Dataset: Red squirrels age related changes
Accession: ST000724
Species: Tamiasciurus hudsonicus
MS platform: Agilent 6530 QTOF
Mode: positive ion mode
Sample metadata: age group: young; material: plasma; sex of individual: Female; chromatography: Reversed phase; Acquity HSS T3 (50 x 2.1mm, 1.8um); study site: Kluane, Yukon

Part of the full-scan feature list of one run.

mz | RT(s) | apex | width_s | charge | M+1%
301.211 | 1373 | 7.2e3 | 4 | - | -
341.203 | 1373 | 6.8e3 | 4 | - | -
337.232 | 1373 | 6.8e3 | 4 | - | -
600.367 | 1373 | 6.3e3 | 2 | - | -
365.265 | 1373 | 5.2e3 | 3 | 1 | 29
399.218 | 1373 | 5.2e3 | 5 | 1 | 30
844.562 | 1373 | 5.0e3 | 5 | - | -
804.562 | 1373 | 4.9e3 | 3 | - | -
601.446 | 1373 | 4.6e3 | 3 | - | -
383.214 | 1373 | 4.3e3 | 4 | - | -
868.538 | 1373 | 4.3e3 | 4 | - | -
605.317 | 1373 | 4.2e3 | 3 | - | -
854.550 | 1373 | 4.2e3 | 4 | - | -
832.566 | 1373 | 3.9e3 | 6 | 1 | 51
635.448 | 1373 | 3.3e3 | 3 | - | -
604.308 | 1373 | 3.1e3 | 4 | - | -
822.562 | 1373 | 3.1e3 | 4 | 1 | 74
606.317 | 1373 | 2.9e3 | 3 | - | -
457.326 | 1373 | 2.8e3 | 2 | - | -
357.188 | 1373 | 2.8e3 | 4 | - | -
551.432 | 1373 | 1.7e4 | 4 | - | -
379.280 | 1373 | 1.5e4 | 4 | 1 | 33
543.334 | 1373 | 9.6e3 | 5 | - | -
351.232 | 1373 | 9.1e3 | 3 | - | -
352.205 | 1373 | 7.6e3 | 4 | - | -
345.212 | 1373 | 6.7e3 | 5 | - | -
370.218 | 1373 | 6.4e3 | 4 | - | -
416.223 | 1373 | 6.2e3 | 4 | - | -
228.195 | 1373 | 6.0e3 | 2 | - | -
836.545 | 1373 | 5.9e3 | 2 | - | -
626.451 | 1373 | 5.8e3 | 4 | - | -
852.539 | 1373 | 5.5e3 | 4 | 1 | 60
566.326 | 1373 | 4.9e3 | 4 | - | -
631.443 | 1373 | 4.5e3 | 5 | - | -
221.174 | 1373 | 4.4e3 | 3 | - | -
338.201 | 1373 | 4.3e3 | 3 | - | -
599.403 | 1373 | 4.1e3 | 4 | - | -
673.411 | 1373 | 4.0e3 | 4 | - | -
780.540 | 1373 | 3.5e3 | 3 | - | -
308.267 | 1373 | 3.3e3 | 4 | - | -
675.443 | 1373 | 3.1e3 | 3 | - | -
493.355 | 1373 | 3.0e3 | 3 | - | -
463.346 | 1373 | 2.9e3 | 4 | - | -
471.343 | 1374 | 1.5e4 | 4 | - | -
353.246 | 1374 | 1.3e4 | 3 | - | -
369.211 | 1374 | 1.2e4 | 3 | - | -
375.229 | 1374 | 1.2e4 | 3 | - | -
387.186 | 1374 | 7.1e3 | 2 | - | -
306.275 | 1374 | 5.8e3 | 3 | - | -
284.295 | 1374 | 4.9e3 | 3 | - | -
718.465 | 1374 | 4.8e3 | 3 | - | -
627.447 | 1374 | 4.5e3 | 6 | - | -
406.179 | 1374 | 3.5e3 | 4 | - | -
615.441 | 1374 | 3.4e3 | 7 | - | -
564.402 | 1374 | 3.4e3 | 5 | - | -
617.457 | 1374 | 3.3e3 | 5 | - | -
647.450 | 1374 | 3.1e3 | 6 | - | -
399.318 | 1374 | 2.8e3 | 3 | - | -
331.264 | 1374 | 1.8e4 | 5 | 1 | 31
339.288 | 1374 | 8.1e3 | 3 | - | -
421.311 | 1374 | 5.1e3 | 5 | - | -
435.322 | 1374 | 5.0e3 | 3 | - | -
858.579 | 1374 | 4.9e3 | 7 | - | -
168.614 | 1375 | 6.1e3 | 5 | - | -
145.955 | 1375 | 1.0e4 | 3 | - | -
186.981 | 1375 | 9.7e3 | 3 | - | -
99.970 | 1375 | 8.9e3 | 3 | - | -
140.995 | 1375 | 7.8e3 | 3 | - | -
483.346 | 1376 | 1.3e4 | 5 | 1 | 39
558.390 | 1377 | 8.3e3 | 2 | - | -
341.183 | 1377 | 7.1e3 | 6 | 1 | 27
563.271 | 1377 | 6.9e3 | 4 | 1 | 44
363.255 | 1377 | 6.6e3 | 4 | - | -
657.425 | 1377 | 5.5e3 | 6 | 1 | 54
384.207 | 1377 | 5.4e3 | 6 | - | -
823.574 | 1377 | 4.2e3 | 4 | - | -
495.346 | 1377 | 3.9e3 | 4 | - | -
447.344 | 1377 | 3.7e3 | 4 | - | -
712.453 | 1377 | 3.2e3 | 10 | - | -
629.436 | 1377 | 3.1e3 | 16 | - | -
859.563 | 1377 | 2.9e3 | 5 | 1 | 86
661.474 | 1377 | 2.8e3 | 6 | - | -
339.186 | 1377 | 1.7e4 | 7 | - | -
545.370 | 1377 | 1.7e4 | 3 | - | -
467.207 | 1377 | 1.7e4 | 4 | 1 | 21
378.204 | 1377 | 1.7e4 | 5 | - | -
497.353 | 1377 | 1.5e4 | 3 | 1 | 29
578.413 | 1377 | 1.5e4 | 4 | 1 | 42
836.549 | 1377 | 9.7e3 | 3 | 1 | 53
615.451 | 1377 | 9.6e3 | 4 | 1 | 43
549.377 | 1377 | 9.2e3 | 5 | - | -
691.493 | 1377 | 9.1e3 | 3 | - | -
875.708 | 1377 | 9.1e3 | 15 | 1 | 63
613.442 | 1377 | 7.7e3 | 4 | - | -
379.206 | 1377 | 7.5e3 | 6 | - | -
631.459 | 1377 | 7.5e3 | 3 | 1 | 48
923.699 | 1377 | 6.9e3 | 4 | 1 | 58
735.521 | 1377 | 6.8e3 | 3 | - | -
624.404 | 1377 | 6.2e3 | 3 | - | -
602.417 | 1377 | 6.2e3 | 3 | - | -
305.244 | 1377 | 5.8e3 | 4 | - | -
780.550 | 1377 | 5.6e3 | 4 | 1 | 55
536.405 | 1377 | 5.5e3 | 5 | - | -
393.301 | 1377 | 5.5e3 | 4 | 1 | 35
877.719 | 1377 | 5.4e3 | 6 | - | -
432.196 | 1377 | 5.2e3 | 7 | 1 | 37
779.547 | 1377 | 5.1e3 | 3 | - | -
881.755 | 1377 | 4.8e3 | 13 | 1 | 58
657.417 | 1377 | 4.7e3 | 9 | 1 | 63
855.738 | 1377 | 4.5e3 | 9 | 1 | 63
692.485 | 1377 | 4.1e3 | 3 | - | -
903.738 | 1377 | 4.1e3 | 15 | 1 | 59
868.554 | 1377 | 4.0e3 | 5 | 1 | 60
562.382 | 1377 | 3.8e3 | 5 | - | -
744.485 | 1377 | 3.8e3 | 5 | - | -
482.336 | 1377 | 3.7e3 | 7 | - | -
468.208 | 1377 | 3.7e3 | 4 | - | -
668.447 | 1377 | 3.5e3 | 7 | - | -
682.437 | 1377 | 3.4e3 | 5 | - | -
481.358 | 1377 | 3.3e3 | 3 | - | -
786.596 | 1377 | 3.2e3 | 2 | - | -
463.341 | 1377 | 3.2e3 | 5 | - | -
683.443 | 1377 | 3.1e3 | 6 | - | -
607.443 | 1377 | 2.9e3 | 6 | - | -
743.468 | 1377 | 2.8e3 | 5 | - | -
475.337 | 1377 | 2.8e3 | 10 | - | -
647.467 | 1378 | 1.3e4 | 3 | - | -
317.248 | 1378 | 1.2e4 | 3 | - | -
614.437 | 1378 | 1.1e4 | 4 | - | -
719.571 | 1378 | 9.4e3 | 3 | 1 | 54
367.220 | 1378 | 9.3e3 | 6 | - | -
451.244 | 1378 | 8.0e3 | 4 | 1 | 42
741.550 | 1378 | 8.0e3 | 3 | - | -
410.214 | 1378 | 7.5e3 | 4 | - | -
617.472 | 1378 | 7.0e3 | 4 | - | -
549.383 | 1378 | 6.9e3 | 3 | - | -
267.268 | 1378 | 6.8e3 | 3 | - | -
265.252 | 1378 | 6.5e3 | 3 | - | -
167.071 | 1378 | 6.3e3 | 4 | - | -
808.580 | 1378 | 5.5e3 | 5 | 1 | 55
507.368 | 1378 | 5.2e3 | 3 | - | -
550.388 | 1378 | 5.2e3 | 6 | - | -
442.242 | 1378 | 5.0e3 | 3 | - | -
566.333 | 1378 | 4.6e3 | 4 | - | -
565.517 | 1378 | 4.6e3 | 3 | - | -
646.456 | 1378 | 4.5e3 | 4 | - | -
832.575 | 1378 | 4.5e3 | 5 | 1 | 71
480.346 | 1378 | 4.4e3 | 3 | - | -
597.439 | 1378 | 3.9e3 | 6 | - | -
687.482 | 1378 | 3.9e3 | 6 | - | -
405.235 | 1378 | 3.7e3 | 2 | - | -
728.484 | 1378 | 3.5e3 | 4 | - | -
431.326 | 1378 | 3.0e3 | 4 | - | -
301.217 | 1378 | 3.0e3 | 4 | - | -
607.450 | 1378 | 2.8e3 | 5 | - | -
647.558 | 1378 | 1.4e4 | 4 | - | -
471.359 | 1378 | 1.3e4 | 2 | - | -
828.538 | 1378 | 1.2e4 | 3 | 1 | 50
515.390 | 1378 | 9.3e3 | 3 | 1 | 43
337.269 | 1378 | 9.1e3 | 3 | 1 | 26
383.310 | 1378 | 8.4e3 | 4 | - | -
806.560 | 1378 | 8.1e3 | 3 | 1 | 57
558.404 | 1378 | 7.8e3 | 3 | - | -
427.341 | 1378 | 7.5e3 | 4 | 1 | 26
625.586 | 1378 | 7.2e3 | 2 | - | -
366.304 | 1378 | 6.5e3 | 2 | - | -
555.405 | 1378 | 3.9e3 | 3 | - | -
782.561 | 1378 | 3.9e3 | 4 | - | -
854.551 | 1378 | 3.8e3 | 5 | 1 | 64
359.313 | 1378 | 3.5e3 | 2 | - | -
812.543 | 1379 | 1.3e4 | 4 | 1 | 53
642.377 | 1379 | 9.8e3 | 2 | - | -
834.538 | 1379 | 6.6e3 | 5 | 1 | 50
872.601 | 1379 | 6.6e3 | 2 | 1 | 54
337.184 | 1379 | 5.7e3 | 7 | - | -
804.547 | 1379 | 3.6e3 | 5 | - | -
634.346 | 1379 | 3.4e3 | 2 | - | -
894.567 | 1379 | 2.9e3 | 4 | 1 | 64
436.806 | 1379 | 1.2e4 | 3 | 2 | 58
295.678 | 1379 | 8.8e3 | 3 | 2 | 41
383.210 | 1379 | 8.3e3 | 7 | - | -
632.348 | 1379 | 7.7e3 | 3 | - | -
571.380 | 1379 | 7.2e3 | 3 | 2 | 49
883.556 | 1379 | 3.3e3 | 3 | 1 | 88
104.107 | 1379 | 3.2e3 | 4 | - | -
182.964 | 1380 | 4.6e3 | 14 | - | -
726.470 | 1380 | 4.3e3 | 3 | 1 | 45
349.273 | 1380 | 5.0e3 | 3 | - | -
389.200 | 1380 | 4.3e3 | 5 | - | -
57.071 | 1380 | 3.2e3 | 7 | - | -
166.101 | 1381 | 5.9e3 | 3 | - | -
261.221 | 1381 | 4.1e3 | 3 | - | -
565.405 | 1381 | 3.5e3 | 6 | - | -
619.478 | 1382 | 5.9e3 | 5 | 1 | 46
393.298 | 1382 | 5.5e3 | 3 | - | -
641.458 | 1382 | 4.6e3 | 3 | - | -
578.420 | 1382 | 1.8e4 | 3 | 1 | 36
600.404 | 1382 | 1.3e4 | 3 | - | -
407.317 | 1382 | 6.4e3 | 3 | 1 | 35
395.226 | 1382 | 2.8e3 | 5 | - | -
